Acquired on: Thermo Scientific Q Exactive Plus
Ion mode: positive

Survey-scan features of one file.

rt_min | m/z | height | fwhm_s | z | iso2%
13.89 | 632.4000 | 1.2e6 | 2 | - | -
13.89 | 433.3319 | 8.6e5 | 5 | 2 | -
13.89 | 435.8098 | 7.3e5 | 5 | 2 | -
13.91 | 394.3522 | 1.4e6 | 3 | - | -
13.91 | 298.2741 | 1.1e6 | 2 | - | -
13.91 | 529.3813 | 1.1e6 | 3 | - | -
13.91 | 616.4439 | 8.7e5 | 7 | 2 | -
13.92 | 507.3684 | 3.0e6 | 3 | 2 | -
13.92 | 635.4335 | 3.0e6 | 3 | 1 | -
13.92 | 613.4518 | 1.5e6 | 3 | - | -
13.92 | 594.4317 | 9.2e5 | 9 | 2 | -
13.92 | 589.3760 | 6.7e5 | 2 | - | -
13.92 | 110.5216 | 5.5e5 | 5 | - | -
13.93 | 591.4073 | 4.8e6 | 4 | 1 | -
13.93 | 569.4255 | 2.2e6 | 3 | - | -
13.93 | 396.2193 | 1.6e6 | 5 | 1 | 29
13.93 | 686.4680 | 1.5e6 | 5 | 1 | -
13.93 | 501.3392 | 1.2e6 | 3 | - | -
13.93 | 165.1121 | 7.8e5 | 3 | - | -
13.93 | 350.3264 | 6.0e5 | 3 | - | -
13.93 | 227.2006 | 5.9e5 | 3 | - | -
13.94 | 485.3556 | 4.0e6 | 4 | 2 | -
13.94 | 544.3472 | 2.0e6 | 3 | - | -
13.94 | 655.4587 | 1.2e6 | 3 | 1 | -
13.94 | 247.2420 | 1.1e6 | 3 | - | -
13.94 | 199.1691 | 6.3e5 | 3 | - | -
13.94 | 213.1848 | 6.3e5 | 3 | - | -
13.96 | 525.3993 | 3.8e6 | 3 | 1 | -
13.96 | 732.5459 | 2.8e6 | 7 | - | -
13.96 | 457.3131 | 2.6e6 | 3 | - | -
13.96 | 435.3314 | 7.6e5 | 3 | - | -
13.97 | 500.3213 | 2.3e6 | 3 | - | -
13.97 | 526.4308 | 1.5e6 | 2 | - | -
13.97 | 908.6503 | 1.0e6 | 3 | - | -
13.97 | 261.2423 | 8.7e5 | 4 | - | -
13.97 | 465.8203 | 8.0e5 | 2 | - | -
13.97 | 758.5251 | 7.6e5 | 7 | 1 | -
13.98 | 482.4041 | 2.8e6 | 3 | - | -
13.98 | 556.4053 | 2.5e6 | 3 | - | -
13.98 | 774.5567 | 1.3e6 | 5 | 1 | -
13.98 | 572.4177 | 1.1e6 | 7 | 2 | -
13.98 | 454.8289 | 1.1e6 | 4 | - | -
13.98 | 110.5216 | 8.0e5 | 5 | - | -
13.98 | 89.0585 | 6.4e5 | 5 | - | -
13.98 | 601.4203 | 5.2e5 | 4 | 2 | -
14.00 | 413.2869 | 3.9e6 | 3 | 1 | -
14.00 | 438.3784 | 3.6e6 | 3 | 1 | -
14.00 | 432.8156 | 2.7e6 | 3 | - | -
14.00 | 864.6240 | 2.6e6 | 4 | 1 | -
14.00 | 443.8071 | 2.1e6 | 2 | 2 | -
14.00 | 85.1001 | 1.8e6 | 4 | - | -
14.00 | 394.3522 | 1.6e6 | 3 | - | -
14.00 | 85.1016 | 1.6e6 | 3 | - | -
14.00 | 550.4047 | 1.3e6 | 6 | 2 | -
14.00 | 165.1121 | 1.0e6 | 4 | - | -
14.00 | 720.4518 | 1.0e6 | 4 | 1 | -
14.00 | 391.3047 | 9.6e5 | 3 | - | -
14.00 | 846.6138 | 9.4e5 | 6 | 1 | -
14.00 | 693.4750 | 7.9e5 | 5 | 1 | -
14.00 | 423.8109 | 6.8e5 | 3 | - | -
14.00 | 97.4251 | 6.5e5 | 5 | - | -
14.00 | 299.2579 | 5.7e5 | 3 | - | -
14.01 | 512.3785 | 3.9e6 | 3 | 1 | -
14.01 | 528.3918 | 1.4e6 | 7 | 2 | -
14.01 | 340.3032 | 1.0e6 | 14 | 1 | -
14.01 | 432.3236 | 9.0e5 | 4 | - | -
14.01 | 461.2504 | 7.9e5 | 3 | - | -
14.01 | 579.4075 | 6.1e5 | 5 | 2 | -
14.02 | 419.3162 | 4.6e6 | 3 | 2 | -
14.02 | 410.8031 | 1.9e6 | 3 | 2 | -
14.02 | 456.2951 | 1.7e6 | 5 | 1 | -
14.02 | 676.4261 | 1.4e6 | 2 | - | -
14.02 | 421.7940 | 1.3e6 | 3 | 2 | -
14.02 | 378.2088 | 1.2e6 | 3 | - | -
14.02 | 210.1213 | 8.7e5 | 3 | - | -
14.02 | 702.4986 | 8.3e5 | 4 | - | -
14.02 | 825.5530 | 5.7e5 | 3 | - | -
14.04 | 730.4944 | 1.7e6 | 5 | 1 | 11
14.04 | 369.2611 | 1.4e6 | 3 | - | -
14.04 | 283.2243 | 8.1e5 | 6 | - | -
14.04 | 649.4486 | 7.2e5 | 5 | - | -
14.05 | 632.4005 | 1.9e6 | 4 | 1 | -
14.05 | 388.7901 | 9.3e5 | 2 | - | -
14.05 | 658.4729 | 8.5e5 | 5 | 1 | -
14.05 | 228.2324 | 6.6e5 | 2 | - | -
14.05 | 380.2770 | 5.7e5 | 3 | - | -
14.05 | 462.3349 | 5.2e5 | 4 | - | -
14.06 | 506.3790 | 1.3e6 | 8 | 2 | -
14.06 | 564.2956 | 1.2e6 | 2 | - | -
14.06 | 781.5284 | 1.1e6 | 3 | 1 | -
14.06 | 978.2445 | 6.9e5 | 3 | - | -
14.06 | 86.2847 | 6.4e5 | 3 | - | -
14.06 | 535.3817 | 6.3e5 | 5 | 2 | -
14.07 | 320.2797 | 2.4e6 | 3 | - | -
14.07 | 299.2583 | 2.0e6 | 3 | - | -
14.07 | 614.4473 | 1.1e6 | 4 | 1 | -
14.07 | 605.4230 | 1.1e6 | 6 | - | -
14.07 | 440.3219 | 7.6e5 | 3 | - | -
14.09 | 588.3741 | 2.3e6 | 3 | 1 | -
14.09 | 737.5018 | 1.8e6 | 6 | 1 | 9
14.09 | 570.4210 | 1.6e6 | 4 | - | -
14.09 | 81.3930 | 1.1e6 | 3 | - | -
14.09 | 715.5207 | 5.3e5 | 3 | - | -
14.11 | 544.3476 | 4.2e6 | 3 | 1 | 8
14.11 | 693.4756 | 3.1e6 | 3 | 1 | -
14.11 | 380.3007 | 2.0e6 | 6 | 1 | -
14.11 | 561.3972 | 1.7e6 | 6 | 1 | -
14.11 | 671.4938 | 9.8e5 | 3 | 1 | -
14.11 | 549.3030 | 9.2e5 | 2 | - | -
14.11 | 507.3685 | 7.8e5 | 6 | 2 | -
14.11 | 430.2955 | 6.2e5 | 3 | - | -
14.11 | 491.3557 | 5.1e5 | 6 | 2 | -
14.13 | 818.5829 | 2.5e6 | 7 | 1 | -
14.13 | 598.4521 | 1.1e6 | 6 | - | -
14.13 | 484.3660 | 1.0e6 | 9 | 2 | -
14.13 | 774.5564 | 8.1e5 | 4 | - | -
14.14 | 627.4677 | 1.9e6 | 3 | - | -
14.14 | 485.3560 | 1.5e6 | 6 | 2 | -
14.14 | 665.4234 | 5.9e5 | 5 | - | -
14.15 | 505.2767 | 2.5e6 | 5 | 1 | -
14.15 | 463.3425 | 2.4e6 | 5 | 2 | -
14.15 | 730.5305 | 1.7e6 | 6 | 1 | -
14.15 | 200.2008 | 1.7e6 | 3 | - | -
14.15 | 524.3710 | 1.0e6 | 6 | 1 | -
14.17 | 500.3214 | 4.2e6 | 3 | 1 | -
14.17 | 583.4413 | 3.8e6 | 4 | 1 | -
14.17 | 394.3161 | 1.8e6 | 4 | 1 | -
14.17 | 399.2717 | 1.1e6 | 4 | - | -
14.17 | 667.4791 | 7.3e5 | 6 | 2 | -
14.17 | 689.4930 | 6.0e5 | 7 | 2 | -
14.17 | 336.2743 | 5.1e5 | 5 | - | -
14.18 | 441.3295 | 3.2e6 | 4 | 2 | -
14.18 | 438.3424 | 2.6e6 | 4 | 1 | -
14.18 | 482.3684 | 2.6e6 | 4 | 1 | -
14.18 | 554.4261 | 2.4e6 | 5 | - | -
14.18 | 614.4470 | 1.3e6 | 6 | 1 | -
14.18 | 744.5096 | 1.0e6 | 5 | 1 | -
14.18 | 443.2977 | 9.8e5 | 4 | - | -
14.18 | 621.3967 | 9.4e5 | 3 | 1 | -
14.18 | 628.4989 | 7.4e5 | 3 | - | -
14.18 | 100.1120 | 7.0e5 | 84 | - | -
14.18 | 445.3265 | 6.1e5 | 7 | 2 | -
14.19 | 462.3528 | 4.7e6 | 9 | 2 | -
14.19 | 686.5042 | 3.7e6 | 3 | 1 | -
14.19 | 445.3673 | 3.1e6 | 4 | 1 | -
14.19 | 182.9851 | 3.0e6 | 28 | - | -
14.19 | 427.3571 | 2.7e6 | 5 | 1 | -
14.19 | 453.8396 | 1.8e6 | 9 | 2 | -
14.19 | 165.0909 | 1.7e6 | 4 | - | -
14.19 | 184.9856 | 9.3e5 | 27 | - | -
14.19 | 492.3630 | 9.2e5 | 6 | 2 | -
14.19 | 142.1591 | 7.4e5 | 62 | - | -
14.19 | 138.9952 | 6.5e5 | 21 | - | -
14.19 | 487.3238 | 5.8e5 | 10 | - | -
14.21 | 584.4730 | 1.4e6 | 3 | - | -
14.21 | 820.5986 | 1.3e6 | 4 | 1 | -
14.21 | 470.3502 | 1.3e6 | 7 | 2 | -
14.21 | 464.8306 | 1.2e6 | 9 | 2 | -
14.21 | 907.6749 | 8.5e5 | 10 | - | -
14.21 | 577.3710 | 8.1e5 | 4 | - | -
14.21 | 419.3165 | 7.6e5 | 4 | - | -
14.21 | 816.5666 | 6.6e5 | 6 | 1 | -
14.21 | 690.4408 | 5.2e5 | 6 | - | -
14.22 | 570.4206 | 1.7e6 | 6 | 1 | -
14.22 | 97.4243 | 6.4e5 | 8 | - | -
14.23 | 776.5722 | 2.6e6 | 3 | 1 | -
14.23 | 540.4459 | 2.5e6 | 4 | - | -
14.23 | 623.4524 | 1.1e6 | 8 | - | -
14.23 | 645.4665 | 8.6e5 | 7 | 2 | -
14.23 | 646.4153 | 7.6e5 | 3 | - | -
14.23 | 513.3678 | 6.0e5 | 6 | - | -
14.25 | 906.6713 | 1.9e6 | 9 | - | -
14.25 | 602.3889 | 1.4e6 | 2 | - | -
14.25 | 737.5015 | 8.7e5 | 2 | 1 | -
14.25 | 429.3728 | 5.5e5 | 8 | - | -
14.26 | 526.3945 | 2.4e6 | 5 | 1 | -
14.26 | 448.3373 | 1.7e6 | 5 | 2 | -
14.26 | 501.3542 | 7.1e5 | 3 | - | -
14.26 | 630.4420 | 6.1e5 | 4 | 2 | -
14.26 | 89.0585 | 5.3e5 | 8 | - | -
14.27 | 496.4199 | 3.8e6 | 5 | 1 | -
14.27 | 693.4752 | 1.5e6 | 3 | - | -
14.27 | 85.1002 | 1.3e6 | 7 | - | -
14.27 | 558.3635 | 1.2e6 | 5 | - | -
14.27 | 601.4394 | 1.2e6 | 6 | 2 | -
14.27 | 536.3889 | 1.0e6 | 3 | - | -
14.27 | 623.9542 | 6.4e5 | 8 | 2 | -
14.29 | 129.9875 | 8.8e5 | 28 | - | -
14.29 | 85.1016 | 8.1e5 | 6 | - | -
14.29 | 832.5981 | 6.3e5 | 7 | 1 | -
14.29 | 122.0964 | 6.2e5 | 59 | - | -
14.30 | 452.3941 | 4.8e6 | 3 | 1 | -
14.30 | 482.3682 | 2.9e6 | 3 | 1 | -
14.30 | 649.4486 | 2.0e6 | 3 | 1 | -
14.30 | 514.3764 | 1.8e6 | 4 | 2 | -
14.30 | 579.4262 | 1.2e6 | 9 | 2 | -
14.30 | 788.5360 | 1.2e6 | 6 | 1 | -
14.30 | 834.6128 | 9.4e5 | 6 | 1 | -
14.30 | 174.1278 | 8.8e5 | 126 | - | -
14.30 | 128.1433 | 7.7e5 | 67 | - | -
